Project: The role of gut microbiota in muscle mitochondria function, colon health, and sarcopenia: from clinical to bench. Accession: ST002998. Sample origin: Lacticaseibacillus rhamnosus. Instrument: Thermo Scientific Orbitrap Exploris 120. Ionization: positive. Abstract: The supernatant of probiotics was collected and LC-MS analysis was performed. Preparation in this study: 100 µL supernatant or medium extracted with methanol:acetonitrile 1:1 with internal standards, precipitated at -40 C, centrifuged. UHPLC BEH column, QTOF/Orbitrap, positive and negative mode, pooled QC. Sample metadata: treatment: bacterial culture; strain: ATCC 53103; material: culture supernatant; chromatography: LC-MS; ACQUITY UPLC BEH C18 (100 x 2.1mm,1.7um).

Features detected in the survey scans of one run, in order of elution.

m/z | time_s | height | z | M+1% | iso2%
216.1 | 255 | 4.8e6 | 1 | 10 | -
261.2 | 255 | 3.7e6 | - | - | -
313.7 | 255 | 2.2e6 | - | - | -
472.2 | 255 | 1.1e6 | 1 | 19 | -
690.4 | 255 | 8.1e5 | 1 | 31 | -
511.3 | 255 | 5.8e5 | - | - | -
732.9 | 255 | 5.4e5 | 1 | 38 | -
444.2 | 255 | 5.3e5 | - | - | -
304.2 | 256 | 4.3e6 | - | - | -
271.2 | 256 | 2.5e6 | - | - | -
414.2 | 256 | 2.1e6 | - | - | -
628.8 | 256 | 1.7e6 | - | - | -
629.3 | 256 | 1.2e6 | - | - | -
709.9 | 256 | 1.2e6 | 1 | 22 | -
238.0 | 256 | 1.1e6 | - | - | -
1010.5 | 256 | 1.1e6 | 1 | 53 | 24
895.4 | 256 | 9.6e5 | 1 | 50 | -
548.3 | 256 | 9.4e5 | 1 | 26 | -
842.4 | 256 | 6.0e5 | - | - | -
600.3 | 256 | 5.1e5 | - | - | -
349.1 | 257 | 3.6e6 | - | - | -
867.4 | 257 | 2.9e6 | 1 | 43 | 15
403.7 | 257 | 1.2e6 | - | - | -
517.2 | 257 | 1.1e6 | - | - | -
577.2 | 257 | 1.0e6 | - | - | -
346.2 | 257 | 1.0e6 | - | - | -
580.8 | 257 | 9.0e5 | - | - | -
495.3 | 257 | 8.6e5 | 1 | 29 | -
710.4 | 257 | 7.1e5 | - | - | -
613.8 | 257 | 7.0e5 | - | - | -
460.2 | 257 | 6.9e5 | - | - | -
517.7 | 257 | 6.8e5 | - | - | -
806.4 | 257 | 6.4e5 | 1 | 45 | -
657.3 | 257 | 6.4e5 | - | - | -
377.7 | 257 | 5.8e5 | - | - | -
639.8 | 257 | 5.7e5 | 1 | 31 | -
614.3 | 257 | 5.2e5 | - | - | -
889.4 | 257 | 5.1e5 | 1 | 56 | -
601.3 | 257 | 6.2e6 | 1 | 22 | -
347.2 | 257 | 3.9e6 | 1 | 13 | -
601.8 | 257 | 3.7e6 | - | - | -
743.4 | 257 | 2.5e6 | 1 | 36 | -
610.8 | 257 | 2.4e6 | 1 | 27 | -
580.3 | 257 | 2.1e6 | 1 | 28 | -
619.3 | 257 | 1.9e6 | - | - | -
402.2 | 257 | 1.5e6 | - | - | -
562.3 | 257 | 1.2e6 | 1 | 37 | -
255.1 | 257 | 9.3e5 | - | - | -
584.2 | 257 | 8.2e5 | 1 | 29 | 21
621.8 | 257 | 7.5e5 | 1 | 33 | -
622.3 | 257 | 5.6e5 | - | - | -
386.2 | 257 | 5.4e5 | - | - | -
591.3 | 257 | 5.2e5 | - | - | -
795.9 | 257 | 4.9e5 | - | - | -
892.5 | 257 | 4.8e5 | 1 | 35 | -
446.7 | 258 | 7.5e6 | 1 | 15 | -
447.2 | 258 | 3.8e6 | - | - | -
427.2 | 258 | 2.3e6 | - | - | -
938.4 | 258 | 2.0e6 | 1 | 53 | -
684.3 | 258 | 2.0e6 | 1 | 28 | -
662.8 | 258 | 1.5e6 | - | - | -
882.4 | 258 | 1.3e6 | 1 | 38 | 16
619.8 | 258 | 1.3e6 | - | - | -
684.9 | 258 | 1.3e6 | - | - | -
410.2 | 258 | 9.2e5 | - | - | -
649.8 | 258 | 8.2e5 | - | - | -
650.3 | 258 | 6.8e5 | - | - | -
519.2 | 258 | 6.7e5 | 1 | 23 | -
767.9 | 258 | 5.3e5 | - | - | -
631.3 | 259 | 4.1e6 | 1 | 33 | -
712.4 | 259 | 2.5e6 | 1 | 33 | 11
722.3 | 259 | 2.3e6 | 1 | 35 | -
853.4 | 259 | 2.3e6 | 1 | 58 | 27
356.7 | 259 | 2.1e6 | - | - | -
663.3 | 259 | 1.4e6 | 1 | 15 | 15
305.2 | 259 | 8.1e5 | - | - | -
427.7 | 259 | 8.0e5 | - | - | -
357.2 | 259 | 6.9e5 | - | - | -
670.3 | 259 | 6.9e5 | 1 | 42 | 22
810.4 | 259 | 6.4e5 | 1 | 43 | -
670.8 | 259 | 4.9e5 | - | - | -
257.2 | 259 | 1.1e6 | - | - | -
404.2 | 259 | 9.9e5 | - | - | -
794.3 | 259 | 9.0e5 | 1 | 50 | -
983.4 | 259 | 5.9e5 | 1 | 53 | -
376.2 | 259 | 5.2e5 | - | - | -
83.5 | 259 | 5.0e5 | - | - | -
845.4 | 259 | 5.0e5 | - | - | -
462.2 | 260 | 5.5e6 | 1 | 23 | 4
272.2 | 260 | 4.0e6 | - | - | -
851.9 | 260 | 3.7e6 | 1 | 37 | 19
544.3 | 260 | 3.7e6 | - | - | -
852.4 | 260 | 2.6e6 | - | - | -
620.3 | 260 | 1.7e6 | - | - | -
397.7 | 260 | 1.6e6 | - | - | -
620.8 | 260 | 1.0e6 | - | - | -
854.9 | 260 | 8.3e5 | 1 | 34 | -
957.0 | 260 | 8.2e5 | - | - | -
956.5 | 260 | 7.7e5 | 1 | 61 | -
736.3 | 260 | 7.1e5 | 1 | 32 | -
616.3 | 260 | 6.7e5 | - | - | -
438.2 | 260 | 6.2e5 | - | - | -
398.2 | 260 | 6.1e5 | - | - | -
793.4 | 260 | 5.7e5 | - | - | -
541.8 | 260 | 5.2e5 | - | - | -
792.9 | 260 | 5.0e5 | 1 | 60 | -
781.9 | 261 | 7.2e6 | 1 | 39 | -
782.4 | 261 | 6.1e6 | 1 | 16 | -
289.1 | 261 | 3.5e6 | - | - | -
851.4 | 261 | 2.5e6 | - | - | -
843.4 | 261 | 1.6e6 | 1 | 26 | -
842.9 | 261 | 1.4e6 | 1 | 66 | -
404.7 | 261 | 5.2e5 | - | - | -
407.0 | 261 | 6.2e6 | - | - | -
524.8 | 261 | 5.1e6 | 1 | 22 | -
380.2 | 261 | 4.2e6 | 1 | 17 | -
275.0 | 261 | 3.5e6 | - | - | -
525.3 | 261 | 3.0e6 | - | - | -
299.7 | 261 | 2.5e6 | - | - | -
932.5 | 261 | 2.1e6 | 1 | 47 | 14
813.4 | 261 | 1.6e6 | 1 | 41 | -
274.0 | 261 | 1.2e6 | - | - | -
374.2 | 261 | 1.1e6 | 1 | 17 | -
409.0 | 261 | 1.0e6 | - | - | -
985.0 | 261 | 1.0e6 | 1 | 54 | -
530.3 | 261 | 9.3e5 | - | - | -
985.5 | 261 | 8.3e5 | - | - | -
237.6 | 261 | 8.3e5 | - | - | -
872.4 | 261 | 8.1e5 | 1 | 56 | -
483.2 | 261 | 7.8e5 | - | - | -
516.3 | 261 | 6.4e5 | - | - | -
317.1 | 261 | 5.8e5 | - | - | -
165.1 | 261 | 5.5e5 | - | - | -
234.1 | 262 | 5.3e6 | - | - | -
456.2 | 262 | 4.6e6 | 1 | 13 | -
276.1 | 262 | 4.5e6 | - | - | -
280.1 | 262 | 3.5e6 | - | - | -
243.1 | 262 | 3.1e6 | - | - | -
252.1 | 262 | 2.9e6 | 1 | 10 | -
220.1 | 262 | 2.2e6 | 1 | 12 | 11
256.0 | 262 | 2.2e6 | - | - | -
456.7 | 262 | 2.2e6 | 1 | 43 | -
262.1 | 262 | 2.1e6 | - | - | -
235.1 | 262 | 1.9e6 | - | - | -
310.1 | 262 | 1.6e6 | - | - | -
513.3 | 262 | 1.6e6 | 1 | 21 | -
473.2 | 262 | 1.5e6 | 1 | 34 | 28
505.0 | 262 | 1.3e6 | 1 | 27 | -
488.7 | 262 | 1.1e6 | - | - | -
263.1 | 262 | 9.9e5 | - | - | -
264.1 | 262 | 9.6e5 | - | - | -
148.1 | 262 | 9.1e5 | - | - | -
250.1 | 262 | 8.7e5 | - | - | -
466.7 | 262 | 8.4e5 | - | - | -
748.4 | 262 | 8.4e5 | - | - | -
513.8 | 262 | 8.2e5 | - | - | -
709.8 | 262 | 7.9e5 | - | - | -
473.7 | 262 | 7.3e5 | - | - | -
316.1 | 262 | 6.2e5 | - | - | -
385.6 | 262 | 6.0e5 | - | - | -
489.2 | 262 | 5.9e5 | 1 | 29 | -
238.1 | 262 | 5.6e5 | - | - | -
467.2 | 262 | 5.6e5 | - | - | -
587.3 | 262 | 5.1e5 | - | - | -
344.1 | 262 | 4.9e5 | - | - | -
259.1 | 263 | 7.8e6 | 1 | 13 | -
247.1 | 263 | 3.5e6 | - | - | -
638.3 | 263 | 3.4e6 | - | - | -
328.1 | 263 | 2.9e6 | - | - | -
638.8 | 263 | 2.2e6 | - | - | -
282.1 | 263 | 2.2e6 | - | - | -
268.1 | 263 | 1.3e6 | - | - | -
589.3 | 263 | 1.3e6 | 1 | 34 | -
411.0 | 263 | 1.1e6 | - | - | -
994.4 | 263 | 1.1e6 | 1 | 56 | -
752.9 | 263 | 1.0e6 | - | - | -
589.8 | 263 | 9.4e5 | - | - | -
178.1 | 263 | 9.4e5 | - | - | -
505.0 | 263 | 8.8e5 | 1 | 40 | -
682.8 | 263 | 8.3e5 | - | - | -
210.1 | 263 | 7.9e5 | - | - | -
354.0 | 263 | 7.3e5 | - | - | -
331.0 | 263 | 7.0e5 | - | - | -
511.2 | 263 | 6.2e5 | - | - | -
439.2 | 263 | 5.5e5 | - | - | -
637.3 | 263 | 4.8e5 | - | - | -
361.2 | 263 | 6.7e6 | 1 | 13 | 10
385.2 | 263 | 5.7e6 | - | - | -
769.4 | 263 | 3.2e6 | 1 | 42 | -
629.3 | 263 | 3.2e6 | 1 | 18 | -
432.7 | 263 | 3.0e6 | - | - | -
204.1 | 263 | 2.9e6 | 1 | 8 | -
319.2 | 263 | 2.6e6 | - | - | -
293.1 | 263 | 1.9e6 | - | - | -
629.8 | 263 | 1.8e6 | - | - | -
219.1 | 263 | 1.5e6 | - | - | -
789.3 | 263 | 1.4e6 | 1 | 36 | -
320.1 | 263 | 1.4e6 | - | - | -
414.9 | 263 | 9.5e5 | - | - | -
602.8 | 263 | 9.1e5 | 1 | 38 | -
192.1 | 263 | 8.1e5 | - | - | -
548.3 | 263 | 6.7e5 | - | - | -
765.4 | 263 | 5.7e5 | - | - | -
357.9 | 263 | 5.4e5 | - | - | -
770.9 | 263 | 5.1e5 | - | - | -
954.4 | 264 | 5.2e6 | 1 | 49 | 16
385.7 | 264 | 2.2e6 | - | - | -
538.3 | 264 | 1.4e6 | 1 | 29 | -
347.2 | 264 | 9.6e5 | - | - | -
678.3 | 264 | 7.8e5 | - | - | -
538.8 | 264 | 7.3e5 | - | - | -
477.7 | 264 | 7.3e5 | - | - | -
301.1 | 264 | 5.8e5 | - | - | -
554.8 | 264 | 5.6e5 | - | - | -
867.9 | 264 | 5.5e5 | 1 | 61 | -
342.2 | 265 | 5.6e6 | - | - | -
478.8 | 265 | 1.6e6 | - | - | -
404.2 | 265 | 1.6e6 | 1 | 19 | 15
295.2 | 265 | 1.6e6 | - | - | -
359.2 | 265 | 1.0e6 | - | - | -
358.7 | 265 | 9.7e5 | 1 | 40 | -
533.3 | 265 | 8.3e5 | - | - | -
391.2 | 265 | 7.9e5 | - | - | -
545.8 | 265 | 6.3e5 | - | - | -
711.4 | 265 | 6.3e5 | - | - | -
701.8 | 265 | 5.1e5 | - | - | -
754.3 | 265 | 4.9e5 | - | - | -
478.3 | 265 | 3.7e6 | 1 | 13 | -
682.3 | 265 | 2.1e6 | - | - | -
329.2 | 265 | 1.6e6 | - | - | -
448.2 | 265 | 1.5e6 | 1 | 17 | -
635.8 | 265 | 1.3e6 | 1 | 21 | -
545.3 | 265 | 1.1e6 | - | - | -
710.9 | 265 | 9.2e5 | 1 | 32 | -
701.3 | 265 | 6.8e5 | - | - | -
440.7 | 265 | 6.5e5 | - | - | -
744.4 | 265 | 6.3e5 | - | - | -
504.3 | 265 | 5.4e5 | - | - | -
924.4 | 265 | 5.3e5 | - | - | -
425.7 | 265 | 5.0e5 | - | - | -
351.2 | 265 | 4.9e5 | - | - | -
830.9 | 265 | 4.8e5 | - | - | -
349.1 | 266 | 2.3e6 | - | - | -
732.8 | 266 | 2.2e6 | 1 | 35 | -
662.3 | 266 | 2.0e6 | - | - | -
733.3 | 266 | 1.7e6 | 1 | 19 | -
440.2 | 266 | 1.2e6 | 1 | 19 | -
508.3 | 266 | 1.0e6 | - | - | -
657.8 | 266 | 9.9e5 | - | - | -
636.3 | 266 | 8.0e5 | - | - | -
306.1 | 266 | 6.9e5 | - | - | -
658.3 | 266 | 6.7e5 | - | - | -
741.3 | 266 | 5.7e5 | - | - | -
761.3 | 266 | 5.3e5 | - | - | -
595.8 | 266 | 5.1e5 | - | - | -
508.8 | 266 | 5.1e5 | - | - | -
790.9 | 267 | 3.3e6 | 1 | 34 | -
791.4 | 267 | 2.3e6 | 1 | 19 | -
471.2 | 267 | 1.5e6 | - | - | -
663.3 | 267 | 1.5e6 | 1 | 21 | -
666.8 | 267 | 1.5e6 | 1 | 36 | -
333.2 | 267 | 1.3e6 | - | - | -
667.3 | 267 | 1.2e6 | 1 | 21 | -
596.8 | 267 | 1.1e6 | - | - | -
394.2 | 267 | 1.1e6 | 1 | 37 | -
595.3 | 267 | 1.0e6 | - | - | -
562.8 | 267 | 9.3e5 | 1 | 30 | -
534.8 | 267 | 9.0e5 | - | - | -
796.8 | 267 | 8.3e5 | - | - | -
605.8 | 267 | 7.8e5 | - | - | -
940.4 | 267 | 7.6e5 | - | - | -
419.2 | 267 | 7.4e5 | - | - | -
767.4 | 267 | 7.0e5 | 1 | 40 | -
939.9 | 267 | 6.8e5 | - | - | -
767.9 | 267 | 6.8e5 | - | - | -
797.3 | 267 | 6.3e5 | - | - | -
719.8 | 267 | 6.1e5 | - | - | -
563.3 | 267 | 6.1e5 | - | - | -
1072.5 | 267 | 5.4e5 | 1 | 51 | -
639.8 | 267 | 6.6e6 | 1 | 14 | -
249.1 | 267 | 2.9e6 | - | - | -
355.2 | 267 | 1.9e6 | - | - | -
534.3 | 267 | 1.7e6 | 1 | 26 | -
662.8 | 267 | 1.4e6 | 1 | 38 | -
335.1 | 267 | 1.2e6 | - | - | -
594.3 | 267 | 1.1e6 | - | - | -
702.3 | 267 | 1.1e6 | 1 | 40 | -
689.3 | 267 | 1.1e6 | - | - | -
471.7 | 267 | 9.2e5 | - | - | -
383.2 | 267 | 8.9e5 | - | - | -
843.4 | 267 | 8.8e5 | - | - | -
249.6 | 267 | 7.1e5 | - | - | -
756.9 | 267 | 6.3e5 | - | - | -
606.3 | 267 | 6.1e5 | - | - | -
480.8 | 267 | 6.0e5 | - | - | -
70.1 | 267 | 5.8e5 | - | - | -
355.7 | 267 | 5.0e5 | - | - | -
610.3 | 268 | 3.1e6 | 1 | 31 | -
838.9 | 268 | 2.9e6 | 1 | 52 | 14
839.4 | 268 | 2.3e6 | 1 | 34 | -
646.3 | 268 | 2.3e6 | 1 | 24 | -
610.8 | 268 | 2.0e6 | - | - | -
523.2 | 268 | 1.7e6 | - | - | -
646.8 | 268 | 1.6e6 | 1 | 18 | -
394.7 | 268 | 1.4e6 | - | - | -
377.1 | 268 | 1.2e6 | - | - | -
847.9 | 268 | 1.1e6 | - | - | -
756.4 | 268 | 8.3e5 | 1 | 55 | -
483.2 | 268 | 7.9e5 | - | - | -
537.3 | 268 | 7.3e5 | - | - | -
706.3 | 268 | 7.0e5 | - | - | -
257.1 | 268 | 6.9e5 | - | - | -
795.9 | 268 | 6.2e5 | - | - | -
811.4 | 268 | 5.1e5 | - | - | -
521.3 | 268 | 4.9e5 | - | - | -
277.7 | 269 | 4.6e6 | - | - | -
602.3 | 269 | 3.9e6 | 1 | 25 | 8
619.8 | 269 | 1.8e6 | 1 | 20 | -
735.4 | 269 | 1.8e6 | 1 | 25 | -
277.1 | 269 | 1.4e6 | - | - | -
293.6 | 269 | 1.4e6 | - | - | -
735.9 | 269 | 1.3e6 | - | - | -
278.2 | 269 | 1.1e6 | - | - | -
466.2 | 269 | 8.8e5 | - | - | -
515.2 | 269 | 8.4e5 | - | - | -
265.1 | 269 | 6.9e5 | - | - | -
848.4 | 269 | 5.9e5 | - | - | -
705.8 | 269 | 5.8e5 | 1 | 54 | -
796.4 | 269 | 5.5e5 | - | - | -
710.3 | 269 | 5.4e5 | - | - | -
490.6 | 269 | 5.4e5 | - | - | -
883.4 | 269 | 5.0e5 | - | - | -
628.3 | 269 | 5.8e6 | 1 | 34 | 12
550.8 | 269 | 2.9e6 | - | - | -
402.2 | 269 | 2.0e6 | - | - | -
551.3 | 269 | 2.0e6 | - | - | -
586.3 | 269 | 1.9e6 | 1 | 29 | -
585.8 | 269 | 1.5e6 | 1 | 27 | -
620.3 | 269 | 1.1e6 | 1 | 36 | -
225.0 | 269 | 1.1e6 | - | - | -
527.8 | 269 | 9.6e5 | - | - | -
402.7 | 269 | 8.1e5 | - | - | -
682.8 | 269 | 7.9e5 | - | - | -
932.9 | 269 | 7.6e5 | 1 | 43 | -
205.1 | 269 | 6.5e5 | - | - | -
879.9 | 269 | 6.0e5 | - | - | -
127.0 | 269 | 5.9e5 | - | - | -
472.2 | 269 | 4.9e5 | - | - | -
846.9 | 270 | 1.6e6 | - | - | -
422.7 | 270 | 1.5e6 | - | - | -
712.8 | 270 | 1.3e6 | - | - | -
361.7 | 270 | 1.0e6 | - | - | -
830.4 | 270 | 8.6e5 | - | - | -
1122.5 | 270 | 8.3e5 | - | - | -
366.2 | 270 | 8.2e5 | - | - | -
420.2 | 270 | 7.9e5 | - | - | -
695.3 | 270 | 7.6e5 | 1 | 54 | -
423.2 | 270 | 7.3e5 | - | - | -
855.4 | 270 | 7.3e5 | 1 | 65 | -
273.1 | 270 | 7.0e5 | - | - | -
564.3 | 270 | 6.5e5 | - | - | -
528.3 | 270 | 6.1e5 | - | - | -
924.9 | 270 | 5.4e5 | - | - | -
564.8 | 270 | 5.2e5 | - | - | -
764.4 | 271 | 6.6e6 | 1 | 33 | -
764.9 | 271 | 4.4e6 | 1 | 13 | -
521.8 | 271 | 3.2e6 | 1 | 29 | -
588.3 | 271 | 3.0e6 | 1 | 27 | -
798.9 | 271 | 2.1e6 | 1 | 46 | -
712.3 | 271 | 2.0e6 | 1 | 33 | 15
522.3 | 271 | 2.0e6 | - | - | -
799.4 | 271 | 1.9e6 | 1 | 13 | -
618.3 | 271 | 1.8e6 | 1 | 23 | -
847.4 | 271 | 1.5e6 | - | - | -
648.3 | 271 | 1.0e6 | 1 | 23 | -
629.8 | 271 | 9.9e5 | - | - | -
347.2 | 271 | 9.0e5 | - | - | -
396.2 | 271 | 8.5e5 | - | - | -
438.2 | 271 | 8.5e5 | - | - | -
624.3 | 271 | 7.8e5 | - | - | -
233.1 | 271 | 6.3e5 | - | - | -
855.9 | 271 | 6.3e5 | - | - | -
559.3 | 271 | 5.7e5 | - | - | -
779.4 | 271 | 5.4e5 | 1 | 45 | -
437.2 | 271 | 5.3e5 | - | - | -
550.3 | 271 | 6.0e6 | - | - | -
390.7 | 271 | 4.8e6 | - | - | -
574.3 | 271 | 3.2e6 | 1 | 28 | 9
444.2 | 271 | 1.9e6 | 1 | 19 | 13
803.4 | 271 | 1.1e6 | 1 | 41 | -
674.8 | 271 | 1.0e6 | - | - | -
675.3 | 271 | 9.6e5 | - | - | -
441.7 | 271 | 8.4e5 | - | - | -
678.3 | 271 | 8.4e5 | - | - | -
524.8 | 271 | 8.2e5 | - | - | -
657.3 | 271 | 6.9e5 | - | - | -
686.3 | 271 | 5.2e5 | - | - | -
391.7 | 272 | 5.5e6 | - | - | -
728.3 | 272 | 2.7e6 | 1 | 36 | -
542.3 | 272 | 2.7e6 | 1 | 32 | -
